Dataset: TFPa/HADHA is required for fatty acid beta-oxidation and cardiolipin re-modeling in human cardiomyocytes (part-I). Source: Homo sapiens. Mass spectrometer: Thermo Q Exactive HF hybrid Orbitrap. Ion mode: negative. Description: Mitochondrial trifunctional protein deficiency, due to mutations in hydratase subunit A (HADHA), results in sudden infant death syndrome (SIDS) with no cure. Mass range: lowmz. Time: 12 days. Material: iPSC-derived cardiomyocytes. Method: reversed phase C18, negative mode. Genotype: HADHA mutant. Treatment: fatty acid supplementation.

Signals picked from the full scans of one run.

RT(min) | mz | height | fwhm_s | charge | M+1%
5.40 | 212.9258 | 1.9e5 | 7 | - | -
5.40 | 201.1444 | 1.3e5 | 5 | - | -
5.40 | 204.6480 | 7.7e5 | 5 | - | -
5.40 | 744.5525 | 7.0e5 | 4 | 1 | 35
5.40 | 191.6348 | 5.5e5 | 3 | - | -
5.40 | 204.8989 | 3.6e5 | 5 | - | -
5.40 | 191.6404 | 3.1e5 | 3 | - | -
5.40 | 191.8858 | 2.5e5 | 3 | - | -
5.40 | 800.5611 | 2.3e5 | 3 | - | -
5.40 | 204.9050 | 2.2e5 | 5 | - | -
5.40 | 212.0554 | 2.1e5 | 6 | - | -
5.41 | 777.5598 | 1.7e5 | 4 | - | -
5.43 | 801.5659 | 1.4e5 | 2 | - | -
5.43 | 900.5956 | 1.4e5 | 5 | - | -
5.44 | 215.8983 | 1.5e5 | 20 | - | -
5.44 | 690.5084 | 1.2e6 | 5 | 1 | 43
5.46 | 212.0932 | 2.2e5 | 2 | - | -
5.46 | 871.6174 | 2.0e5 | 3 | - | -
5.46 | 211.1520 | 2.0e5 | 4 | - | -
5.46 | 198.1390 | 2.0e5 | 5 | - | -
5.47 | 770.5701 | 1.9e5 | 4 | - | -
5.47 | 211.1581 | 1.3e5 | 5 | - | -
5.48 | 135.0347 | 1.9e5 | 4 | - | -
5.48 | 894.6242 | 8.3e5 | 5 | 1 | 61
5.48 | 880.6088 | 2.2e5 | 5 | 1 | 58
5.48 | 198.1444 | 1.3e5 | 5 | - | -
5.48 | 149.3860 | 1.3e5 | 3 | - | -
5.49 | 149.1314 | 6.5e5 | 4 | - | -
5.49 | 212.0205 | 6.0e5 | 3 | - | -
5.49 | 621.5209 | 5.2e5 | 4 | 1 | 55
5.49 | 149.1353 | 3.4e5 | 4 | - | -
5.49 | 145.6275 | 3.1e5 | 3 | - | -
5.49 | 134.8934 | 2.9e5 | 2 | - | -
5.49 | 149.3823 | 2.8e5 | 4 | - | -
5.49 | 596.8023 | 2.0e5 | 3 | - | -
5.49 | 628.5163 | 1.8e5 | 3 | - | -
5.49 | 145.6311 | 1.7e5 | 4 | - | -
5.49 | 926.6121 | 1.6e5 | 3 | - | -
5.49 | 145.8787 | 1.2e5 | 3 | - | -
5.50 | 696.4885 | 1.1e6 | 3 | 1 | 52
